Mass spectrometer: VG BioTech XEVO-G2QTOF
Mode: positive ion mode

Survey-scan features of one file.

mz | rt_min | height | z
251.132 | 4.46 | 1.6e2 | -
835.254 | 4.47 | 3.7e2 | -
605.249 | 4.47 | 3.7e2 | -
565.213 | 4.47 | 2.0e2 | -
233.116 | 4.47 | 2.0e2 | -
677.245 | 4.49 | 2.1e2 | -
636.231 | 4.50 | 4.5e2 | -
705.227 | 4.50 | 2.5e2 | -
135.116 | 4.54 | 3.4e2 | -
450.111 | 4.54 | 3.2e2 | -
163.147 | 4.54 | 3.2e2 | -
690.225 | 4.54 | 3.1e2 | -
147.119 | 4.54 | 2.1e2 | -
121.102 | 4.54 | 1.7e2 | -
182.987 | 4.54 | 1.5e2 | -
629.152 | 4.56 | 3.4e2 | -
651.193 | 4.56 | 2.3e2 | -
211.129 | 4.56 | 1.7e2 | -
301.071 | 4.58 | 4.0e2 | -
112.016 | 4.58 | 2.2e2 | -
181.122 | 4.58 | 1.4e2 | -
646.256 | 4.58 | 1.3e2 | -
186.955 | 4.59 | 3.4e2 | -
253.144 | 4.59 | 3.0e2 | -
652.220 | 4.59 | 2.2e2 | -
102.015 | 4.59 | 1.8e2 | -
128.951 | 4.60 | 2.9e2 | -
680.251 | 4.60 | 1.6e2 | -
592.296 | 4.60 | 1.5e2 | -
466.129 | 4.60 | 1.4e2 | -
608.282 | 4.62 | 3.8e2 | -
590.266 | 4.62 | 3.4e2 | -
143.107 | 4.62 | 1.6e2 | -
130.005 | 4.62 | 1.4e2 | -
609.292 | 4.63 | 3.4e2 | -
423.100 | 4.63 | 2.4e2 | -
112.020 | 4.63 | 2.0e2 | -
236.142 | 4.63 | 1.3e2 | -
588.261 | 4.67 | 4.2e2 | -
491.173 | 4.67 | 1.6e2 | -
308.088 | 4.67 | 1.3e2 | -
651.218 | 4.68 | 4.7e2 | -
777.247 | 4.68 | 2.9e2 | -
778.250 | 4.68 | 2.9e2 | -
605.265 | 4.68 | 2.4e2 | -
665.232 | 4.68 | 1.9e2 | -
665.396 | 4.68 | 1.7e2 | -
199.986 | 4.68 | 1.4e2 | -
130.011 | 4.68 | 1.3e2 | -
606.271 | 4.69 | 4.6e2 | -
661.251 | 4.69 | 3.1e2 | -
591.291 | 4.69 | 1.2e2 | -
636.227 | 4.69 | 1.2e2 | -
154.987 | 4.70 | 1.6e2 | -
147.930 | 4.70 | 1.2e2 | -
607.285 | 4.71 | 1.6e2 | -
609.161 | 4.72 | 3.9e2 | -
563.213 | 4.72 | 3.0e2 | -
175.146 | 4.72 | 2.7e2 | -
626.153 | 4.72 | 2.5e2 | -
193.157 | 4.72 | 1.4e2 | -
645.170 | 4.73 | 3.6e2 | -
628.256 | 4.73 | 3.3e2 | -
450.115 | 4.73 | 2.9e2 | -
636.262 | 4.73 | 1.4e2 | -
439.201 | 4.74 | 4.6e2 | -
433.120 | 4.74 | 3.5e2 | -
877.774 | 4.74 | 2.1e2 | -
606.260 | 4.74 | 1.9e2 | -
664.194 | 4.74 | 1.7e2 | -
89.506 | 4.74 | 1.5e2 | -
564.203 | 4.74 | 1.2e2 | -
547.206 | 4.74 | 2.6e2 | -
621.262 | 4.74 | 2.1e2 | -
611.169 | 4.74 | 1.9e2 | -
511.194 | 4.74 | 1.9e2 | -
192.150 | 4.74 | 1.2e2 | -
209.155 | 4.75 | 4.6e2 | -
225.153 | 4.75 | 1.4e2 | -
877.572 | 4.75 | 1.2e2 | -
645.186 | 4.76 | 4.4e2 | -
738.349 | 4.76 | 2.1e2 | -
878.173 | 4.77 | 3.1e2 | -
125.094 | 4.77 | 2.1e2 | -
646.261 | 4.77 | 1.6e2 | -
110.020 | 4.80 | 3.5e2 | -
147.933 | 4.80 | 1.6e2 | -
186.958 | 4.81 | 3.2e2 | -
510.188 | 4.81 | 2.2e2 | -
528.185 | 4.81 | 1.7e2 | -
529.209 | 4.81 | 1.3e2 | -
625.154 | 4.83 | 3.1e2 | -
143.040 | 4.83 | 2.0e2 | -
155.108 | 4.83 | 1.4e2 | -
153.127 | 4.84 | 2.0e2 | -
199.989 | 4.84 | 1.6e2 | -
102.012 | 4.84 | 1.6e2 | -
543.764 | 4.85 | 4.6e2 | -
528.203 | 4.85 | 3.9e2 | -
837.318 | 4.85 | 1.6e2 | -
569.241 | 4.86 | 2.6e2 | -
553.239 | 4.86 | 2.5e2 | -
571.255 | 4.86 | 2.0e2 | -
570.251 | 4.86 | 1.9e2 | -
519.117 | 4.87 | 2.4e2 | -
553.273 | 4.87 | 2.0e2 | -
679.242 | 4.87 | 1.3e2 | -
400.350 | 4.88 | 1.7e2 | -
149.934 | 4.88 | 1.6e2 | -
483.211 | 4.89 | 4.2e2 | -
501.206 | 4.89 | 4.1e2 | -
1274.380 | 4.89 | 3.2e2 | -
182.985 | 4.89 | 2.7e2 | -
602.234 | 4.89 | 2.2e2 | 1
1104.408 | 4.90 | 2.8e2 | 1
662.257 | 4.90 | 2.6e2 | -
629.185 | 4.90 | 1.5e2 | -
779.274 | 4.90 | 3.2e2 | -
186.955 | 4.90 | 2.7e2 | -
359.281 | 4.90 | 2.5e2 | -
591.160 | 4.90 | 1.3e2 | -
549.121 | 4.93 | 4.6e2 | -
581.203 | 4.93 | 4.0e2 | -
502.253 | 4.93 | 3.2e2 | -
112.017 | 4.93 | 2.6e2 | -
133.101 | 4.94 | 3.6e2 | -
495.152 | 4.94 | 3.2e2 | -
502.267 | 4.94 | 1.8e2 | -
495.165 | 4.95 | 4.4e2 | -
527.183 | 4.95 | 3.1e2 | -
195.137 | 4.95 | 1.6e2 | -
163.036 | 4.95 | 4.8e2 | -
130.966 | 4.95 | 3.8e2 | -
169.979 | 4.96 | 2.3e2 | -
573.207 | 4.96 | 1.8e2 | -
660.238 | 4.96 | 1.4e2 | -
211.132 | 4.96 | 1.2e2 | -
678.248 | 4.97 | 3.2e2 | -
171.150 | 4.97 | 1.7e2 | -
199.984 | 4.97 | 1.6e2 | -
459.221 | 4.98 | 3.1e2 | -
193.157 | 4.98 | 1.3e2 | -
644.265 | 4.98 | 1.3e2 | -
835.296 | 4.98 | 3.8e2 | -
130.007 | 4.98 | 3.2e2 | -
182.981 | 4.98 | 1.7e2 | -
128.948 | 4.99 | 1.5e2 | -
588.268 | 4.99 | 1.4e2 | -
345.305 | 4.99 | 1.2e2 | -
548.207 | 4.99 | 2.6e2 | -
604.264 | 4.99 | 1.6e2 | -
805.299 | 4.99 | 1.4e2 | -
211.169 | 5.00 | 4.6e2 | -
548.197 | 5.00 | 2.2e2 | -
459.226 | 5.00 | 3.0e2 | -
839.332 | 5.00 | 3.0e2 | -
533.193 | 5.00 | 1.6e2 | -
153.128 | 5.01 | 1.8e2 | -
190.957 | 5.01 | 1.6e2 | -
628.166 | 5.03 | 4.4e2 | -
763.142 | 5.03 | 3.1e2 | -
1251.347 | 5.03 | 2.6e2 | -
235.167 | 5.03 | 1.6e2 | -
499.195 | 5.03 | 1.5e2 | -
169.124 | 5.03 | 1.5e2 | -
393.247 | 5.03 | 1.4e2 | -
186.031 | 5.03 | 1.2e2 | -
163.040 | 5.04 | 4.4e2 | -
175.148 | 5.04 | 3.3e2 | -
763.129 | 5.04 | 3.1e2 | 1
761.135 | 5.04 | 2.6e2 | -
239.165 | 5.04 | 1.6e2 | -
217.157 | 5.04 | 1.6e2 | -
778.257 | 5.04 | 1.4e2 | -
485.245 | 5.08 | 2.4e2 | -
586.245 | 5.08 | 2.2e2 | -
1071.391 | 5.08 | 2.1e2 | -
761.118 | 5.08 | 2.1e2 | -
551.236 | 5.08 | 1.7e2 | -
720.107 | 5.10 | 1.7e2 | -
595.208 | 5.10 | 1.4e2 | -
719.097 | 5.10 | 1.3e2 | -
547.227 | 5.10 | 1.2e2 | -
515.221 | 5.12 | 2.4e2 | -
579.179 | 5.12 | 1.6e2 | -
638.177 | 5.12 | 1.2e2 | -
550.203 | 5.14 | 4.8e2 | -
663.119 | 5.14 | 4.6e2 | -
1020.367 | 5.17 | 3.5e2 | -
630.277 | 5.21 | 4.7e2 | -
646.260 | 5.21 | 4.5e2 | -
1213.308 | 5.23 | 2.0e2 | -
449.098 | 5.23 | 1.5e2 | -
1135.335 | 5.25 | 3.9e2 | -
207.139 | 5.25 | 1.7e2 | -
1117.345 | 5.27 | 4.6e2 | -
634.302 | 5.27 | 2.2e2 | -
153.128 | 5.27 | 1.8e2 | -
765.147 | 5.27 | 1.2e2 | -
745.140 | 5.29 | 2.5e2 | -
